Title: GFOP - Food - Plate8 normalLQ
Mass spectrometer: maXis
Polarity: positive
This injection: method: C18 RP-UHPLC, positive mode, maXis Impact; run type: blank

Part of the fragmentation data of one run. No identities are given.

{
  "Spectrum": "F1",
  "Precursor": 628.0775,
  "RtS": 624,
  "mz": [137.0093, 153.0004, 155.0134, 171.0134, 391.3057, 613.0803, 624.0388, 625.0345, 625.3378, 625.4360, 625.5377, 626.3458, 628.0744],
  "intensity": [9, 12, 7, 43, 19, 8, 10, 14, 55, 14, 7, 27, 100]
}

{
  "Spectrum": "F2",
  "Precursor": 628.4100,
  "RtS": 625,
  "mz": [137.0087, 153.0055, 171.0150, 172.0092, 391.3110, 394.2328, 612.7459, 613.7502, 625.0355, 625.3275, 625.4734, 625.6810, 626.3297, 626.4966, 628.4099],
  "intensity": [10, 14, 20, 4, 6, 5, 6, 4, 13, 30, 7, 5, 15, 5, 100]
}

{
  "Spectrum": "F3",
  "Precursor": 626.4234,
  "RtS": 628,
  "mz": [137.0074, 155.0198, 171.0135, 291.9369, 331.9537, 391.3049, 393.9760, 394.9754, 415.9683, 475.2879, 477.0021, 477.9902, 478.9862, 540.0077, 541.0070, 542.0152, 559.0216, 612.7406, 622.0328, 623.0308, 623.3416, 624.0346, 624.3566],
  "intensity": [1, 2, 4, 1, 1, 1, 1, 2, 1, 1, 2, 1, 3, 3, 8, 1, 2, 1, 4, 100, 5, 25, 2]
}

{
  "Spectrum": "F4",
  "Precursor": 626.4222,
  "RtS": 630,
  "mz": [153.0068, 155.0206, 171.0143, 200.2409, 331.9507, 391.3051, 393.9740, 394.9760, 395.9743, 415.9728, 456.9930, 477.9916, 478.9912, 479.9840, 540.0002, 541.0104, 542.0143, 559.0203, 612.7304, 622.0295, 623.0307, 623.3285, 624.0329, 624.3610],
  "intensity": [1, 1, 2, 1, 1, 2, 2, 2, 1, 2, 2, 2, 3, 1, 3, 10, 4, 4, 1, 3, 100, 5, 24, 4]
}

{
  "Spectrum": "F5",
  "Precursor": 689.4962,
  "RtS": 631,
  "mz": [405.2195, 495.4044, 517.3871, 518.3914, 686.1138, 686.3660, 686.4497, 686.7912, 687.1176, 687.4597, 687.5085, 687.6127, 689.4973],
  "intensity": [6, 5, 11, 6, 6, 5, 21, 6, 7, 9, 6, 5, 100]
}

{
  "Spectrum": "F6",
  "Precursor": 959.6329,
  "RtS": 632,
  "mz": [87.0447, 99.0811, 200.1243, 229.1391, 417.2507, 475.2863, 533.3398, 591.4000, 649.4175, 707.4501, 708.4558, 765.5023, 766.4954, 823.5342, 824.5428, 930.6349, 931.1234, 931.6154, 939.6208, 957.1695, 957.6737, 959.6372],
  "intensity": [2, 4, 3, 2, 5, 2, 3, 2, 2, 4, 2, 2, 2, 4, 2, 4, 4, 2, 2, 3, 5, 100]
}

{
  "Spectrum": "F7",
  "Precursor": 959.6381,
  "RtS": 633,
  "mz": [87.0447, 99.0792, 200.1187, 319.2145, 417.2421, 475.2850, 533.3315, 591.3694, 649.4163, 707.4593, 765.4926, 766.4908, 823.5410, 881.5814, 930.6181, 931.1271, 931.6284, 937.6298, 957.1661, 957.6729, 959.6359],
  "intensity": [4, 2, 3, 1, 4, 3, 4, 4, 4, 4, 3, 3, 2, 2, 4, 2, 2, 2, 6, 4, 100]
}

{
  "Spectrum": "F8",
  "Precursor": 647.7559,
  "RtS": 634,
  "mz": [153.0039, 171.0146, 177.1276, 200.2382, 263.1635, 391.3054, 392.3043, 417.2542, 452.2779, 475.2838, 533.3184, 591.3792, 632.1027, 632.3801, 632.4236, 632.7543, 644.5834, 645.4754, 645.5809, 647.7571],
  "intensity": [5, 12, 6, 19, 6, 6, 7, 3, 4, 4, 3, 4, 4, 3, 4, 3, 5, 11, 3, 100]
}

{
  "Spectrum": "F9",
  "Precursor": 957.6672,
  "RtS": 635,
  "mz": [87.0441, 99.0794, 115.0745, 117.0902, 157.1254, 175.1279, 200.1218, 203.1268, 206.1407, 229.1447, 233.1749, 258.1591, 261.1700, 287.1870, 319.2079, 417.2440, 435.2989, 475.2906, 533.3282, 534.3276, 591.3708, 592.3715, 647.4011, 649.4124, 650.4200, 707.4530, 765.4998, 766.4891, 823.5346, 824.5462, 881.5776, 882.5818, 937.6514, 939.6300, 940.6248, 957.6619],
  "intensity": [46, 28, 20, 28, 25, 20, 43, 30, 17, 19, 18, 17, 20, 30, 17, 31, 17, 56, 100, 27, 58, 31, 21, 73, 23, 62, 87, 30, 67, 28, 62, 28, 19, 40, 22, 74]
}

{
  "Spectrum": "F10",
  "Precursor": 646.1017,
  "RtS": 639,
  "mz": [121.0146, 137.0097, 153.0008, 154.0028, 155.0180, 157.1214, 171.0123, 177.1278, 200.1199, 200.2393, 207.1025, 263.1655, 391.3015, 392.3045, 394.3049, 417.2439, 418.2470, 423.2685, 452.2887, 475.2871, 481.3069, 510.3240, 533.3317, 539.8457, 591.3726, 592.3829, 632.0906, 632.4250, 632.7522, 633.0939, 643.4379, 643.5880, 644.5261, 644.5959],
  "intensity": [19, 9, 27, 9, 18, 9, 100, 18, 12, 59, 14, 18, 62, 16, 10, 25, 9, 13, 10, 17, 12, 24, 21, 9, 14, 10, 27, 26, 14, 11, 8, 52, 9, 23]
}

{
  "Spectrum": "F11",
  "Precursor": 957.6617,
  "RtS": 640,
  "mz": [87.0439, 99.0782, 115.0730, 117.0925, 157.1222, 175.1333, 200.1217, 203.1275, 215.1610, 229.1440, 261.1675, 287.1855, 319.2089, 341.1912, 417.2454, 418.2487, 475.2878, 476.2968, 533.3342, 534.3339, 591.3691, 592.3751, 649.4186, 650.4224, 707.4547, 708.4570, 765.4984, 766.4966, 823.5433, 824.5380, 881.5834, 882.5986, 936.6381, 939.6179, 940.6088, 957.6628],
  "intensity": [77, 33, 25, 24, 46, 38, 66, 46, 18, 18, 24, 29, 19, 24, 64, 23, 82, 21, 66, 21, 98, 39, 85, 28, 92, 23, 78, 43, 95, 22, 51, 20, 21, 28, 18, 100]
}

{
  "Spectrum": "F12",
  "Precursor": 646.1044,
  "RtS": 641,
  "mz": [137.0095, 153.0025, 155.0160, 171.0130, 172.0152, 177.1284, 200.2383, 207.1006, 263.1628, 391.3047, 392.3083, 394.2472, 423.2635, 452.2807, 452.7910, 475.2896, 476.3099, 481.8044, 510.3285, 533.3332, 591.3716, 626.4066, 632.0851, 632.4283, 632.7590, 643.5873, 644.5915],
  "intensity": [38, 25, 23, 100, 22, 30, 45, 14, 27, 100, 22, 14, 22, 17, 18, 42, 16, 14, 22, 18, 27, 18, 37, 68, 20, 60, 31]
}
